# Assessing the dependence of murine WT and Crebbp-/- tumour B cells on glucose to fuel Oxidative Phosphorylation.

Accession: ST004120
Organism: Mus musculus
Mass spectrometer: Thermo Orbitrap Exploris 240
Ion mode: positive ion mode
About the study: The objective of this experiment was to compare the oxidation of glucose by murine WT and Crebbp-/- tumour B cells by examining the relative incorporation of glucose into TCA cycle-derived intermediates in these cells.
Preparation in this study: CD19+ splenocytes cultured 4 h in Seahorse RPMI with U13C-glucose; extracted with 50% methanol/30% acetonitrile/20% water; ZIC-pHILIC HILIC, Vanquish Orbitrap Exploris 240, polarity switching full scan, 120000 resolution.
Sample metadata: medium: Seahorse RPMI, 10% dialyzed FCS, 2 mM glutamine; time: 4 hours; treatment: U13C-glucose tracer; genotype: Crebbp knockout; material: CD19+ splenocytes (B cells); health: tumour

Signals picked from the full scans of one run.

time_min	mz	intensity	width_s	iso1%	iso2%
15.40	144.927	8.3e5	5	-	-
15.40	766.808	6.9e4	7	-	-
15.40	724.817	5.8e4	5	-	-
15.42	808.800	1.0e5	4	-	-
15.42	861.781	8.9e4	5	-	-
15.42	777.799	7.3e4	5	-	-
15.42	735.808	7.3e4	5	-	-
15.42	819.791	7.1e4	4	-	-
15.42	850.791	5.6e4	7	-	-
15.42	100.074	5.4e4	19	-	-
15.44	568.785	9.9e4	5	-	-
15.44	754.786	9.9e4	5	-	-
15.44	743.795	6.8e4	4	-	-
15.44	838.769	6.0e4	5	-	-
15.44	630.786	5.7e4	6	-	-
15.44	693.817	5.3e4	6	-	-
15.45	101.079	3.9e5	47	-	-
15.45	462.821	2.0e5	7	-	-
15.45	648.822	1.8e5	6	-	-
15.45	732.804	1.5e5	5	-	-
15.45	502.839	1.4e5	7	-	-
15.45	480.857	1.2e5	7	-	-
15.45	816.787	1.2e5	7	-	-
15.45	586.821	1.1e5	6	-	-
15.45	524.821	1.0e5	6	-	-
15.45	502.813	9.3e4	7	-	-
15.45	608.804	9.2e4	6	-	-
15.45	692.786	9.0e4	6	-	-
15.45	710.822	6.8e4	6	-	-
15.45	546.803	6.0e4	7	-	-
15.45	714.768	5.7e4	7	-	-
15.47	290.884	8.1e5	7	-	-
15.47	356.856	4.8e5	7	-	-
15.47	334.874	3.5e5	7	-	-
15.47	396.849	2.6e5	7	-	-
15.47	418.857	1.8e5	7	-	-
15.47	542.857	1.6e5	7	-	-
15.47	440.838	1.6e5	7	-	-
15.47	670.804	1.3e5	7	-	-
15.47	564.839	1.3e5	7	-	-
15.47	396.874	9.4e4	7	-	-
15.47	686.778	8.1e4	5	-	-
15.47	252.890	8.0e4	8	-	-
15.47	832.760	7.4e4	5	-	-
15.47	621.444	6.9e4	13	-	-
15.47	292.882	6.4e4	6	-	-
15.47	626.840	6.4e4	5	-	-
15.47	708.760	6.3e4	4	-	-
15.47	584.759	5.9e4	5	-	-
15.48	184.920	7.3e5	9	-	-
15.48	412.823	1.8e5	7	-	-
15.48	100.077	1.7e5	4	-	-
15.48	558.831	1.5e5	7	-	-
15.48	478.794	1.3e5	6	-	-
15.48	709.791	1.3e5	7	-	-
15.48	664.796	1.1e5	6	-	-
15.48	602.795	1.0e5	4	-	-
15.48	748.778	1.0e5	5	-	-
15.48	518.813	9.8e4	7	-	-
15.48	312.892	8.7e4	8	-	-
15.48	268.902	7.1e4	8	-	-
15.48	828.424	6.9e4	22	-	-
15.48	624.778	6.7e4	5	-	-
15.48	540.795	6.7e4	6	-	-
15.48	224.912	6.4e4	7	-	-
15.48	518.787	5.9e4	5	-	-
15.48	726.796	5.7e4	5	-	-
15.50	372.830	2.9e5	6	-	-
15.50	580.813	1.2e5	6	-	-
15.50	456.812	1.1e5	7	-	-
15.50	434.830	1.1e5	7	-	-
15.50	496.831	9.0e4	7	-	-
15.50	702.752	8.1e4	5	-	-
15.50	764.752	7.7e4	5	-	-
15.50	710.508	5.8e4	7	-	-
15.51	266.866	9.3e5	7	-	-
15.51	306.858	5.5e5	7	-	-
15.51	212.099	4.5e5	4	-	-
15.51	350.848	2.4e5	7	-	-
15.51	146.926	1.2e5	12	-	-
15.51	428.797	1.1e5	7	-	-
15.51	596.787	1.1e5	7	-	-
15.51	494.768	1.0e5	5	-	-
15.51	412.848	8.9e4	7	-	-
15.51	680.770	8.9e4	6	-	-
15.51	328.866	8.4e4	8	-	-
15.51	618.769	8.3e4	6	-	-
15.51	308.856	7.6e4	7	-	-
15.51	534.787	7.6e4	7	-	-
15.51	472.786	7.4e4	7	-	-
15.51	780.726	7.4e4	4	-	-
15.51	150.128	7.3e4	57	-	-
15.51	212.105	6.4e4	13	-	-
15.51	802.708	5.4e4	4	-	-
15.51	284.876	5.3e4	8	-	-
15.51	864.708	5.3e4	4	-	-
15.53	388.804	1.8e5	7	-	-
15.53	574.805	1.4e5	7	-	-
15.53	450.804	1.3e5	7	-	-
15.53	696.744	9.7e4	7	-	-
